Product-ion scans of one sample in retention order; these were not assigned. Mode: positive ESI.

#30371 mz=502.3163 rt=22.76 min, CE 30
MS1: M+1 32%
88.112 ... 1000
117.090 ... 241
158.061 ... 221
300.995 ... 236

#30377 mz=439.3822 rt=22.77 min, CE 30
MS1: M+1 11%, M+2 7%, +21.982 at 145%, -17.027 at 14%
56.682 ... 1000
59.903 ... 812
67.119 ... 814
79.662 ... 858
104.741 ... 964
124.290 ... 891
146.638 ... 936
216.758 ... 911

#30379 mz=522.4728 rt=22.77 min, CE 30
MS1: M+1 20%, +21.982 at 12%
88.112 ... 1000
126.089 ... 536
426.524 ... 510
518.130 ... 594

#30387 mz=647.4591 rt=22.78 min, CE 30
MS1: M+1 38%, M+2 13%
97.274 ... 130
103.409 ... 139
107.284 ... 139
187.413 ... 149
281.470 ... 131
314.136 ... 137
343.545 ... 154
647.459 ... 1000

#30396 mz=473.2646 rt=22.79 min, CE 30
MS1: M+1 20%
59.060 ... 1000
60.084 ... 262
116.842 ... 286
387.807 ... 284

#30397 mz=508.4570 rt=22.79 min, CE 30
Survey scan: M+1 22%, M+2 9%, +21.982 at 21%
83.620 ... 364
88.112 ... 1000
97.591 ... 315
118.123 ... 730
133.374 ... 308
240.442 ... 339
249.751 ... 291

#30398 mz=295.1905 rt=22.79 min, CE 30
50.283 ... 946
63.801 ... 925
69.834 ... 844
72.696 ... 958
73.762 ... 894
169.337 ... 921
240.509 ... 1000
277.892 ... 949

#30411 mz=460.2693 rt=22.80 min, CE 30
119.085 ... 432
135.082 ... 214
159.066 ... 1000
257.293 ... 171
383.315 ... 670
396.947 ... 204
424.796 ... 184

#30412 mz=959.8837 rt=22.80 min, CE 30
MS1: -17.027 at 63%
105.272 ... 822
352.707 ... 1000
531.874 ... 910
898.558 ... 962

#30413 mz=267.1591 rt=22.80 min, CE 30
73.015 ... 1000
87.121 ... 792
114.125 ... 900
117.883 ... 851
192.006 ... 955
200.143 ... 901

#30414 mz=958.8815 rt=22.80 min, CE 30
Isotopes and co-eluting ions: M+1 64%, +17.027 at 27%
114.584 ... 931
133.475 ... 996
148.586 ... 946
169.421 ... 940
200.376 ... 969
349.982 ... 997
359.933 ... 1000

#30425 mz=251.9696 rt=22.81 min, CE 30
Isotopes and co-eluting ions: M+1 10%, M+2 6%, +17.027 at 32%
97.106 ... 213
102.127 ... 1000
170.994 ... 185
211.173 ... 181

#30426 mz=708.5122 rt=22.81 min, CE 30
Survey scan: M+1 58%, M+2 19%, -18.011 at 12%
276.199 ... 343
466.869 ... 301
490.356 ... 310
495.268 ... 956
551.330 ... 1000
607.387 ... 715

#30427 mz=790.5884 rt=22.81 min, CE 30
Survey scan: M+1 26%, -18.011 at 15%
87.916 ... 498
89.060 ... 1000
133.086 ... 794
146.189 ... 574
147.882 ... 530
184.073 ... 805
246.192 ... 488
620.254 ... 555

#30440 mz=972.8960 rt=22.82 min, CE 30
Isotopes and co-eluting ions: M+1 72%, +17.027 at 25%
309.230 ... 1000
459.601 ... 903

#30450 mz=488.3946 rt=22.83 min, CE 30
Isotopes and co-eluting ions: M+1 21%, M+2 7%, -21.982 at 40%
88.112 ... 1000
448.827 ... 755
480.737 ... 791

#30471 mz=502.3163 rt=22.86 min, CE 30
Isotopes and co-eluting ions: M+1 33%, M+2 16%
81.300 ... 260
88.112 ... 1000
102.127 ... 229
491.875 ... 231

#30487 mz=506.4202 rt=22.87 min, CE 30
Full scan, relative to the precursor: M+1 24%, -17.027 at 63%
88.112 ... 1000
200.978 ... 344
228.952 ... 334
441.897 ... 311

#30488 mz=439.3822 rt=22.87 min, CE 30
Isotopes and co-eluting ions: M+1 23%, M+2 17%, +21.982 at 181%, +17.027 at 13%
133.087 ... 1000
332.392 ... 878
336.821 ... 785
411.325 ... 786

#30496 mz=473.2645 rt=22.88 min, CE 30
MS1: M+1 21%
59.060 ... 1000
72.061 ... 223
118.017 ... 202
156.963 ... 238
267.863 ... 224

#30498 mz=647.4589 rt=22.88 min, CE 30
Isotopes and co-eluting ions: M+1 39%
151.101 ... 140
358.291 ... 140
647.460 ... 1000

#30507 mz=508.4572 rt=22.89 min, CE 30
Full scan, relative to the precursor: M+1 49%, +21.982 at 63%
88.112 ... 1000
102.127 ... 245
118.122 ... 273
251.058 ... 233

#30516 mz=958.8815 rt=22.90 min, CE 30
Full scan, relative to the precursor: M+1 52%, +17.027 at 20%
107.254 ... 856
156.391 ... 954
813.673 ... 1000

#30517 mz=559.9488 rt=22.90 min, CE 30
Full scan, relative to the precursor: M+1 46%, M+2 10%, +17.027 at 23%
99.008 ... 457
404.287 ... 331
426.738 ... 365
477.391 ... 347
525.893 ... 734
543.903 ... 1000

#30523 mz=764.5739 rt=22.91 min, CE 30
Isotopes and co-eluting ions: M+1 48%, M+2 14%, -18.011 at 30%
102.127 ... 1000
256.562 ... 28

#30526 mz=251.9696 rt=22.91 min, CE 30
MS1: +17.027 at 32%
88.112 ... 186
102.128 ... 1000
114.367 ... 158
130.363 ... 158
190.929 ... 161
212.494 ... 163

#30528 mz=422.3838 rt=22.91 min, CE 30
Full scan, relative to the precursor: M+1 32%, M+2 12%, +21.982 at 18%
50.559 ... 778
77.022 ... 915
78.979 ... 1000
118.362 ... 773

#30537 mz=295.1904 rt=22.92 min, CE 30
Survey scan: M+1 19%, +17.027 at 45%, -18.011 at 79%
62.730 ... 1000
70.745 ... 885
87.220 ... 881
232.079 ... 909
269.939 ... 909

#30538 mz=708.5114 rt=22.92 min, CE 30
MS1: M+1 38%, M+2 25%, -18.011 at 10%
97.904 ... 337
495.271 ... 1000
551.325 ... 968
607.395 ... 645
663.452 ... 555

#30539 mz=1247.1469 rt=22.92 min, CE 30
250.101 ... 820
563.380 ... 841
593.373 ... 1000
616.603 ... 836
1102.008 ... 922

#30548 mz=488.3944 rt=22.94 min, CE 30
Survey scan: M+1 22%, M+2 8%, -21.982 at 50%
52.272 ... 1000
61.865 ... 854
98.640 ... 842
99.317 ... 751
138.091 ... 780
163.507 ... 749
175.888 ... 846
295.596 ... 798

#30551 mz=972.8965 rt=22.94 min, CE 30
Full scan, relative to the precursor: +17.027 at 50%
101.624 ... 833
127.288 ... 832
213.899 ... 991
240.224 ... 996
295.612 ... 1000
590.160 ... 932

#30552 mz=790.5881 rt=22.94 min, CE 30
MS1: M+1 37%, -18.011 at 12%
89.060 ... 633
97.936 ... 469
133.086 ... 1000
138.078 ... 519
179.042 ... 508
184.073 ... 774
203.034 ... 418
204.060 ... 573
275.025 ... 492
675.711 ... 533

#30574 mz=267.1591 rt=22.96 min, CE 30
53.730 ... 794
61.201 ... 897
61.255 ... 859
62.572 ... 892
63.184 ... 766
63.526 ... 867
94.444 ... 1000
104.501 ... 834
114.136 ... 845
160.552 ... 728

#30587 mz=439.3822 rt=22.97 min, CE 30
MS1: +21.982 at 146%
59.060 ... 1000
76.053 ... 955
77.648 ... 958
206.478 ... 941
335.675 ... 922

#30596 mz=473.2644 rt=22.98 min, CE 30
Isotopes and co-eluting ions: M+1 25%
59.060 ... 1000
86.116 ... 222
110.006 ... 228
407.673 ... 253
431.713 ... 239

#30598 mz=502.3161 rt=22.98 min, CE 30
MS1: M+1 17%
88.112 ... 1000
93.605 ... 316
117.112 ... 281
153.188 ... 286
200.376 ... 292
427.635 ... 268

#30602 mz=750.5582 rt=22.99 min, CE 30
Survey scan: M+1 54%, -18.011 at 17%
88.112 ... 1000
452.991 ... 28
499.545 ... 24
705.986 ... 28

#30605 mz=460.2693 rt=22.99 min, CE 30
119.085 ... 413
135.080 ... 175
159.065 ... 1000
383.314 ... 677

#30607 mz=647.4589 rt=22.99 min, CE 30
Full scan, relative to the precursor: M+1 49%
299.015 ... 175
309.894 ... 151
344.205 ... 138
418.755 ... 172
647.458 ... 1000

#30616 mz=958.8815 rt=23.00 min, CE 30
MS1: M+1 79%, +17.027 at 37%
125.062 ... 834
216.789 ... 1000
289.755 ... 815
860.840 ... 974
861.221 ... 899

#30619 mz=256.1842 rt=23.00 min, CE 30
70.000 ... 376
194.011 ... 1000
205.255 ... 315
256.184 ... 632

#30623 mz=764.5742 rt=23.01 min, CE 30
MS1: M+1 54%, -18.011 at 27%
102.128 ... 1000
119.923 ... 23
310.954 ... 31
522.659 ... 25
701.458 ... 24

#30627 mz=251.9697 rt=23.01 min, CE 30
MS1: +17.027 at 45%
74.531 ... 136
102.127 ... 1000
169.284 ... 128

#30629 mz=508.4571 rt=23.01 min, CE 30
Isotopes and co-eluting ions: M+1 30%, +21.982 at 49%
88.112 ... 1000
96.007 ... 482
118.123 ... 531

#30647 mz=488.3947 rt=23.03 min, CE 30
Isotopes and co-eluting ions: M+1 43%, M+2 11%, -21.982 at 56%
102.128 ... 1000
181.313 ... 664

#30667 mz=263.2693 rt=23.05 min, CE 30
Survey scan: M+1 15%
52.902 ... 41
118.122 ... 48
132.138 ... 1000
146.154 ... 156

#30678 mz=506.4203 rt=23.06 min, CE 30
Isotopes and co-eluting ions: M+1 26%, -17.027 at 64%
88.112 ... 1000
163.957 ... 397
306.318 ... 384
417.140 ... 454
423.372 ... 391

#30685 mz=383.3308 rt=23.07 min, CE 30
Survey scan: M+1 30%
65.098 ... 122
115.927 ... 129
120.123 ... 111
131.020 ... 116
143.845 ... 118
183.950 ... 107
210.192 ... 123
383.333 ... 1000

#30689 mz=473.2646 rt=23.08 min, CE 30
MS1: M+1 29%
59.060 ... 1000
84.295 ... 303
84.511 ... 254
88.520 ... 269
104.958 ... 276
345.738 ... 259

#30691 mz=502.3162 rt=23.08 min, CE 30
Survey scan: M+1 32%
62.165 ... 252
63.704 ... 248
63.788 ... 268
72.237 ... 227
87.248 ... 279
88.112 ... 1000
100.939 ... 262
266.541 ... 234
451.928 ... 256

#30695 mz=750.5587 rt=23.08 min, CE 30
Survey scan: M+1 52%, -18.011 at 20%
80.020 ... 20
88.112 ... 1000
219.102 ... 23
219.473 ... 22

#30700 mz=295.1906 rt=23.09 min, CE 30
53.032 ... 892
89.947 ... 1000
143.168 ... 863
216.258 ... 896

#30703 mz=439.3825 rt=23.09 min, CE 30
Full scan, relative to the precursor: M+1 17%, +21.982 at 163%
60.681 ... 944
62.195 ... 943
71.440 ... 1000
77.369 ... 890
136.343 ... 821
178.301 ... 863

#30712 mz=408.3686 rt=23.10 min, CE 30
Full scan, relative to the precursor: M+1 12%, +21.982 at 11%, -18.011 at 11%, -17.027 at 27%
56.962 ... 684
89.060 ... 1000
148.832 ... 673
163.012 ... 656
237.117 ... 727
252.040 ... 759

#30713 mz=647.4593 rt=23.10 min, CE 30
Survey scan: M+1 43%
82.676 ... 154
102.197 ... 131
158.907 ... 155
174.903 ... 137
179.383 ... 119
647.454 ... 1000

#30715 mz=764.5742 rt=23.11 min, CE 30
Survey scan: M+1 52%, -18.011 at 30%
102.128 ... 1000
103.131 ... 13

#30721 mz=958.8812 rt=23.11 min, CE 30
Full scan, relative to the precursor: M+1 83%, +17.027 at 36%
200.070 ... 911
307.487 ... 904
469.195 ... 1000

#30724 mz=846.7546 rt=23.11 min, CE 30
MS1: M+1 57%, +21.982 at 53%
111.860 ... 742
630.535 ... 961
832.478 ... 825
840.468 ... 1000

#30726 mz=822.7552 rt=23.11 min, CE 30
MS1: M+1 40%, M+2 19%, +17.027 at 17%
145.763 ... 1000
416.701 ... 922
551.983 ... 905
596.764 ... 1000

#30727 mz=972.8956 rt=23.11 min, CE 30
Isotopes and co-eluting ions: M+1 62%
234.283 ... 968
368.662 ... 1000

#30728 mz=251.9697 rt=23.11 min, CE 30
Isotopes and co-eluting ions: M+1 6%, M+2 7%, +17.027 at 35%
88.112 ... 146
102.128 ... 1000
192.929 ... 162

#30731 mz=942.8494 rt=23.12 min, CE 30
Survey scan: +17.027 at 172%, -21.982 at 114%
167.899 ... 917
216.044 ... 966
217.301 ... 1000
378.926 ... 950

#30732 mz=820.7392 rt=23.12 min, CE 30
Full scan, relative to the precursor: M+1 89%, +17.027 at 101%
127.999 ... 902
143.946 ... 914
192.199 ... 873
223.276 ... 1000
415.035 ... 876

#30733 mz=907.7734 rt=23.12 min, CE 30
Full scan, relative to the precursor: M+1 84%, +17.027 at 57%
147.115 ... 323
339.007 ... 264
475.958 ... 329
585.900 ... 345
596.996 ... 272
907.777 ... 1000

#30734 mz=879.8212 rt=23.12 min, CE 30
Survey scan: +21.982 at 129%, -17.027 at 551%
102.932 ... 1000
118.908 ... 729
561.501 ... 767

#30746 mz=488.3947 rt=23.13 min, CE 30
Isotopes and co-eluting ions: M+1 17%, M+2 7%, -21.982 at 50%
74.097 ... 914
91.721 ... 833
92.787 ... 820
110.732 ... 1000
267.943 ... 773
424.922 ... 742

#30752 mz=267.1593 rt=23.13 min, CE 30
51.667 ... 904
90.324 ... 834
102.127 ... 1000
169.085 ... 903
254.478 ... 833

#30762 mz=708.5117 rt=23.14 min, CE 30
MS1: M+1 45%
225.033 ... 368
295.993 ... 374
404.188 ... 376
474.801 ... 432
495.266 ... 852
551.331 ... 1000
607.398 ... 530

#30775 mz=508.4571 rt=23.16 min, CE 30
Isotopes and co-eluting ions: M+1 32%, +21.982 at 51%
88.112 ... 1000
111.542 ... 357
118.122 ... 589
216.659 ... 333

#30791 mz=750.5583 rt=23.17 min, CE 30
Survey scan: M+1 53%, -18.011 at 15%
88.112 ... 1000
165.703 ... 25
184.979 ... 21
203.584 ... 22
266.183 ... 25
291.580 ... 21

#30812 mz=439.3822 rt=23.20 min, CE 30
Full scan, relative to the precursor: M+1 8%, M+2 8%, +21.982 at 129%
89.059 ... 730
103.851 ... 675
133.086 ... 1000
266.995 ... 566
325.388 ... 652

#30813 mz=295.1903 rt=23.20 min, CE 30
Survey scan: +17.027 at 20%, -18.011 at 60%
58.441 ... 1000
60.645 ... 999
70.298 ... 911
101.694 ... 922
111.500 ... 994
170.906 ... 981

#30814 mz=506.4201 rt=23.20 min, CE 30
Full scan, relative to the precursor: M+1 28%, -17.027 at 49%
88.112 ... 1000
93.050 ... 392
220.377 ... 374
382.970 ... 454

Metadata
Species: Caenorhabditis elegans
MS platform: Thermo Orbitrap ID-X Tribrid
Study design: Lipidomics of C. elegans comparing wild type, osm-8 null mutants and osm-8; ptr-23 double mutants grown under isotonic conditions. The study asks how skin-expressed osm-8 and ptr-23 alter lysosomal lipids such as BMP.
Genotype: wild type
Time: day 1 adult
Medium: NGM plates with OP50, 51 mM NaCl
Method: positive mode lipidomics, C18
Material: whole worms (day 1 adults)
Project: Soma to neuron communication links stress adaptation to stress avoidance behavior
